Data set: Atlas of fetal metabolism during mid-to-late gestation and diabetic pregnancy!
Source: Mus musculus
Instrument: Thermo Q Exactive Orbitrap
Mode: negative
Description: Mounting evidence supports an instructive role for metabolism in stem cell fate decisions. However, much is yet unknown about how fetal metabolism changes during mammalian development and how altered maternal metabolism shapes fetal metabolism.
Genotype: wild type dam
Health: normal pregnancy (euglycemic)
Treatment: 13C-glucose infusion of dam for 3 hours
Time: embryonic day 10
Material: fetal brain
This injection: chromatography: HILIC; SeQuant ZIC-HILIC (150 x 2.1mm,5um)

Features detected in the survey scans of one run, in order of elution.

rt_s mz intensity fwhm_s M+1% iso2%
546 133.007 1.4e5 23 - -
546 292.975 1.4e5 20 - -
546 194.953 1.4e5 23 - -
546 496.862 1.4e5 23 - -
546 684.830 1.3e5 20 - -
546 96.983 1.0e5 13 - -
546 292.794 9.7e4 23 - -
546 398.885 9.5e4 23 - -
546 194.957 8.7e4 20 - -
546 194.983 8.4e4 23 - -
546 122.905 8.1e4 20 - -
546 136.961 7.9e4 97 - -
546 176.908 7.9e4 20 - -
546 782.806 7.1e4 16 - -
546 132.991 6.1e4 29 - -
546 137.939 5.1e4 36 - -
546 238.894 5.0e4 20 - -
546 318.860 5.0e4 26 - -
546 78.940 4.4e4 20 - -
546 495.865 4.0e4 16 - -
546 292.994 3.6e4 13 - -
546 880.782 3.2e4 13 - -
546 390.813 2.7e4 16 - -
546 176.963 2.5e4 20 - -
546 336.871 2.3e4 23 - -
546 182.998 1.8e4 29 - -
546 200.002 1.7e4 49 - -
549 71.012 1.7e5 13 - -
549 134.032 1.1e5 26 - -
549 308.057 1.1e5 97 - -
549 182.988 1.0e5 36 - -
549 135.035 9.7e4 23 - -
549 706.813 9.4e4 29 - -
549 806.751 5.7e4 20 - -
549 78.939 5.3e4 29 - -
549 490.880 4.5e4 20 - -
549 328.967 4.0e4 23 - -
549 652.754 3.8e4 26 - -
549 222.061 3.3e4 16 - -
549 300.850 3.0e4 16 - -
549 902.762 3.0e4 20 - -
549 732.720 3.0e4 13 - -
549 904.728 2.6e4 20 - -
549 79.965 2.3e4 16 - -
549 73.019 2.2e4 13 - -
549 213.077 1.8e4 474 - -
549 85.003 1.7e4 58 - -
549 88.003 1.6e4 231 - -
552 276.024 1.7e5 16 - -
552 134.000 1.6e5 13 - -
552 274.025 9.0e4 16 - -
552 363.019 7.6e4 26 - -
552 134.021 7.2e4 16 - -
552 278.031 6.9e4 13 - -
552 78.950 6.2e4 39 - -
552 237.980 5.0e4 16 - -
552 543.029 4.9e4 13 - -
552 134.038 4.6e4 16 - -
552 203.066 3.8e4 19 - -
552 450.069 3.7e4 13 - -
552 115.015 3.5e4 23 - -
552 738.983 3.1e4 19 - -
552 250.971 2.8e4 13 - -
552 220.146 2.1e4 161 - -
552 152.533 1.6e4 26 - -
556 232.997 2.1e5 23 22 -
556 277.027 1.8e5 13 - -
556 608.836 1.7e5 33 - -
556 238.976 1.6e5 16 25 27
556 265.042 1.6e5 29 - -
556 135.002 1.4e5 19 - -
556 118.012 1.4e5 19 13 -
556 132.993 1.4e5 16 - -
556 262.032 1.1e5 26 30 25
556 133.005 1.1e5 16 - -
556 182.935 1.1e5 45 - -
556 135.037 9.6e4 20 - -
556 135.061 9.5e4 23 - -
556 133.003 9.4e4 13 - -
556 133.021 8.1e4 16 - -
556 133.024 7.9e4 13 - -
556 200.985 7.1e4 23 - -
556 72.016 5.9e4 23 - -
556 804.787 5.8e4 26 - -
556 72.992 3.7e4 23 - -
556 336.953 3.7e4 13 - -
556 448.062 3.6e4 19 - -
556 184.932 3.5e4 146 - -
556 275.028 3.5e4 13 - -
556 502.950 3.4e4 17 - -
556 722.778 2.5e4 26 - -
559 356.999 1.6e5 29 - -
559 480.981 1.5e5 23 28 13
559 367.954 1.3e5 19 - -
559 432.855 1.3e5 39 - -
559 260.025 1.0e5 29 - -
559 338.988 9.5e4 13 - -
559 261.029 8.9e4 29 - -
559 632.780 8.9e4 23 - -
559 341.998 8.8e4 13 - -
559 454.975 6.6e4 19 35 -
559 504.010 6.2e4 39 - -
559 730.756 5.5e4 23 - -
559 624.800 5.5e4 33 - -
559 306.022 5.3e4 17 - -
559 630.817 5.3e4 16 - -
559 601.987 5.1e4 26 - -
559 406.033 4.3e4 46 - -
559 428.856 4.1e4 33 - -
559 304.015 4.1e4 17 - -
559 359.005 3.9e4 23 - -
559 305.018 3.8e4 17 - -
559 728.792 3.5e4 26 - -
559 115.035 3.4e4 19 - -
559 458.852 3.4e4 33 - -
559 460.995 2.8e4 16 - -
559 114.957 1.8e4 353 - -
562 132.998 2.0e5 23 - -
562 289.033 1.6e5 23 30 28
562 349.021 1.2e5 16 29 -
562 534.803 1.0e5 23 - -
562 412.869 9.4e4 36 - -
562 303.012 9.3e4 20 - -
562 190.951 8.9e4 20 - -
562 387.009 6.7e4 20 - -
562 293.047 5.3e4 26 - -
562 292.043 5.1e4 17 - -
562 454.837 5.1e4 23 - -
562 288.928 4.6e4 13 - -
562 532.841 4.1e4 36 - -
562 198.003 3.9e4 23 - -
562 526.825 3.8e4 29 - -
562 314.892 3.4e4 39 - -
562 272.947 3.2e4 20 - -
562 152.034 3.1e4 517 - -
562 330.879 2.9e4 36 - -
562 308.968 2.6e4 16 - -
562 572.788 2.5e4 26 - -
562 232.902 2.2e4 87 - -
562 484.988 2.1e4 16 - -
562 252.972 2.0e4 16 - -
565 189.051 1.5e5 20 - -
565 380.022 1.5e5 20 - -
565 402.968 1.1e5 20 - -
565 182.991 1.0e5 17 - -
565 236.902 7.8e4 66 - -
565 352.889 7.7e4 56 - -
565 296.008 7.0e4 86 - -
565 198.917 6.4e4 80 - -
565 312.977 5.7e4 16 - -
565 535.036 4.9e4 16 - -
565 410.953 4.2e4 13 - -
565 434.863 4.0e4 20 - -
565 330.870 2.3e4 67 - -
569 423.021 2.3e5 16 - -
569 411.995 1.2e5 20 - -
569 282.020 1.1e5 20 53 -
569 426.913 7.2e4 20 - -
569 304.981 6.7e4 27 - -
569 135.070 6.5e4 37 - -
569 184.000 5.5e4 20 - -
569 285.030 5.5e4 17 - -
569 206.935 5.3e4 20 - -
569 422.025 5.3e4 13 - -
569 207.046 4.9e4 23 - -
569 207.094 4.7e4 30 - -
569 365.989 4.4e4 17 - -
569 663.023 4.3e4 17 - -
569 207.024 3.9e4 24 - -
569 242.033 3.8e4 20 - -
569 394.845 3.3e4 43 - -
569 258.977 3.0e4 17 - -
569 232.893 3.0e4 77 - -
569 298.046 2.9e4 20 - -
569 326.973 2.4e4 20 - -
569 255.912 2.2e4 73 - -
572 152.985 1.8e5 23 - -
572 574.076 1.3e5 20 57 -
572 289.115 1.0e5 20 27 -
572 293.969 1.0e5 20 - -
572 135.011 8.0e4 17 - -
572 576.083 7.7e4 20 35 -
572 181.013 7.3e4 23 - -
572 182.996 7.2e4 20 - -
572 135.044 7.1e4 13 - -
572 391.026 5.6e4 20 - -
572 283.525 4.5e4 13 52 -
572 821.889 4.4e4 20 - -
572 283.023 4.3e4 13 - -
572 280.981 3.5e4 17 - -
572 361.009 2.9e4 20 - -
572 135.049 2.8e4 23 - -
572 184.951 2.5e4 72 - -
572 284.528 2.3e4 13 - -
572 185.081 2.0e4 133 - -
576 152.001 2.2e5 20 - -
576 183.003 1.7e5 20 - -
576 139.014 1.7e5 20 - -
576 723.910 1.3e5 27 35 24
576 531.970 9.9e4 20 - -
576 264.473 8.2e4 23 - -
576 96.942 7.9e4 17 - -
576 701.941 7.6e4 17 - -
576 328.936 6.5e4 27 - -
576 500.971 6.5e4 17 - -
576 265.984 6.2e4 23 33 -
576 390.954 4.6e4 27 - -
576 429.031 4.5e4 20 - -
576 284.978 4.2e4 17 - -
576 312.463 3.6e4 24 - -
576 570.962 3.2e4 20 - -
576 425.080 2.8e4 17 - -
576 608.981 2.6e4 20 - -
576 232.979 2.4e4 30 - -
579 625.934 1.7e5 23 36 26
579 530.967 1.7e5 23 - -
579 532.974 1.3e5 23 37 -
579 362.050 1.2e5 17 26 21
579 346.947 1.1e5 30 - -
579 252.490 9.9e4 20 - -
579 134.046 9.1e4 44 - -
579 264.980 8.8e4 23 - -
579 516.971 7.1e4 17 55 -
579 406.004 6.9e4 20 - -
579 265.482 6.5e4 20 - -
579 319.043 6.2e4 30 - -
579 543.933 5.6e4 23 - -
579 408.011 5.3e4 17 - -
579 545.967 4.5e4 20 - -
579 276.980 4.2e4 20 - -
579 565.960 4.2e4 17 42 -
579 135.033 4.0e4 30 - -
579 364.957 3.9e4 23 - -
579 94.992 3.9e4 30 - -
579 606.974 3.8e4 17 - -
579 536.068 3.7e4 17 - -
579 407.008 3.7e4 20 - -
579 641.911 3.5e4 24 - -
579 308.978 3.4e4 17 - -
579 201.980 3.0e4 17 - -
579 431.038 2.9e4 20 - -
579 178.902 2.7e4 60 - -
579 566.962 2.5e4 17 - -
579 583.964 2.1e4 14 - -
579 182.946 2.0e4 58 - -
579 256.909 1.7e4 41 - -
579 176.019 1.3e4 13 - -
582 273.013 1.9e5 17 - -
582 178.045 1.2e5 17 - -
582 133.032 1.0e5 17 - -
582 134.036 9.4e4 17 - -
582 274.016 8.1e4 17 - -
582 372.035 7.9e4 14 - -
582 370.989 4.9e4 14 - -
582 241.011 4.8e4 17 - -
582 135.023 4.1e4 24 - -
582 576.947 3.3e4 17 56 -
582 549.937 3.2e4 31 52 -
582 135.039 2.9e4 17 - -
582 645.922 2.7e4 24 - -
582 371.992 2.1e4 14 - -
582 228.996 1.7e4 34 - -
582 205.159 1.4e4 288 - -
586 262.032 2.3e5 17 31 28
586 356.999 2.0e5 17 32 -
586 261.029 1.7e5 17 - -
586 363.019 9.2e4 17 - -
586 360.009 7.2e4 17 - -
586 198.987 7.1e4 24 - -
586 359.005 6.3e4 17 - -
586 647.914 5.5e4 34 - -
586 332.979 4.6e4 17 - -
586 742.067 4.2e4 20 - -
586 467.043 3.4e4 13 - -
586 454.975 3.2e4 17 - -
586 272.923 3.1e4 67 - -
586 310.988 2.8e4 31 - -
586 388.965 2.6e4 31 - -
586 139.006 2.0e4 41 - -
586 333.983 1.8e4 13 - -
586 273.003 1.8e4 20 - -
586 313.034 1.5e4 31 - -
586 663.892 1.4e4 24 - -
586 160.024 1.1e4 21 - -
589 182.955 7.7e4 182 - -
589 393.007 7.1e4 20 25 -
589 339.036 3.9e4 27 - -
589 396.016 3.4e4 17 - -
589 349.054 3.1e4 27 - -
589 373.099 3.0e4 14 - -
589 745.893 2.9e4 34 - -
589 358.886 2.2e4 37 - -
589 154.997 2.0e4 20 - -
589 155.008 1.8e4 24 - -
589 230.996 1.6e4 17 - -
589 332.890 1.5e4 24 - -
592 274.140 1.3e5 17 - -
592 151.037 1.2e5 17 - -
592 314.880 6.9e4 41 - -
592 511.104 6.3e4 17 - -
592 302.146 4.2e4 17 - -
592 225.014 3.5e4 24 - -
592 500.082 3.5e4 14 - -
592 215.055 2.2e4 34 - -
592 378.980 1.9e4 14 - -
592 407.052 1.7e4 14 - -
596 187.995 1.7e5 28 - -
596 461.026 1.2e5 21 - -
596 489.075 7.9e4 14 31 -
596 149.008 7.3e4 21 - -
596 443.016 6.7e4 17 - -
596 154.974 6.2e4 17 - -
596 326.980 4.6e4 17 - -
596 492.086 4.2e4 14 - -
596 118.997 4.0e4 38 - -
596 423.042 3.8e4 17 - -
596 282.962 3.8e4 24 - -
596 325.065 3.7e4 17 - -
596 130.031 3.0e4 14 - -
596 136.014 2.2e4 17 - -
596 285.972 2.1e4 21 - -
596 479.037 2.1e4 17 - -
596 134.924 1.7e4 48 - -
596 316.034 1.4e4 17 - -
599 182.898 9.9e4 21 - -
599 402.010 9.0e4 21 - -
599 336.887 4.4e4 31 - -
599 238.910 4.0e4 27 - -
599 216.915 3.3e4 31 - -
599 196.928 3.3e4 34 - -
599 262.963 2.8e4 24 - -
599 276.895 2.4e4 34 - -
599 260.892 2.3e4 21 - -
599 254.875 2.2e4 27 - -
599 294.905 1.8e4 27 - -
599 278.920 1.7e4 34 - -
599 175.945 1.7e4 51 - -
599 428.015 1.6e4 17 - -
599 270.934 1.6e4 17 - -
599 356.898 1.6e4 31 - -
599 434.850 1.5e4 14 - -
599 234.926 1.4e4 31 - -
599 352.851 1.3e4 14 - -
599 236.873 1.2e4 14 - -
599 200.942 1.1e4 38 - -
599 138.946 1.1e4 17 - -
603 252.924 1.3e5 24 - -
603 201.135 9.9e4 21 - -
603 182.009 6.3e4 21 - -
603 234.913 4.7e4 24 - -
603 330.901 4.3e4 21 - -
603 288.083 4.0e4 21 - -
603 180.951 4.0e4 94 - -
603 312.891 3.3e4 21 - -
603 220.899 3.1e4 31 - -
603 348.912 2.9e4 17 - -
603 238.897 2.4e4 27 - -
603 214.939 1.3e4 21 - -
603 145.949 1.1e4 31 - -
603 396.853 1.1e4 14 - -
606 338.066 9.9e4 17 - -
606 168.980 6.8e4 31 - -
606 289.067 6.6e4 17 - -
606 307.151 5.4e4 31 - -
606 195.007 4.0e4 14 - -
606 390.981 2.1e4 35 - -
606 172.024 1.5e4 28 - -
606 217.071 1.3e4 17 - -
606 137.949 1.0e4 14 - -
610 535.083 1.6e5 21 48 -
610 236.023 1.5e5 17 - -
610 744.083 8.7e4 21 31 -
610 371.538 4.9e4 21 37 -
610 185.029 2.5e4 28 - -
610 356.387 2.2e4 17 - -
610 140.070 1.8e4 309 - -
610 184.969 1.5e4 52 - -
610 76.990 1.1e4 20 - -
610 278.248 1.0e4 17 - -
613 731.102 1.6e5 17 33 -
613 165.039 1.2e5 28 - -
613 353.004 8.3e4 17 - -
613 313.003 5.4e4 34 - -
613 829.077 5.3e4 21 27 -
613 655.109 5.3e4 17 - -
613 667.063 5.2e4 17 64 55
613 753.084 4.9e4 17 - -
613 306.066 4.7e4 17 - -
613 649.094 4.3e4 17 - -
613 807.098 3.8e4 17 - -
613 320.062 2.9e4 14 - -
613 747.068 2.9e4 17 - -
613 720.108 2.7e4 14 - -
613 112.014 2.4e4 21 - -
613 184.060 2.2e4 52 - -
613 569.550 2.2e4 14 - -
613 205.034 1.8e4 48 - -
613 374.951 1.7e4 17 - -
613 851.057 1.6e4 17 - -
613 769.052 1.5e4 14 - -
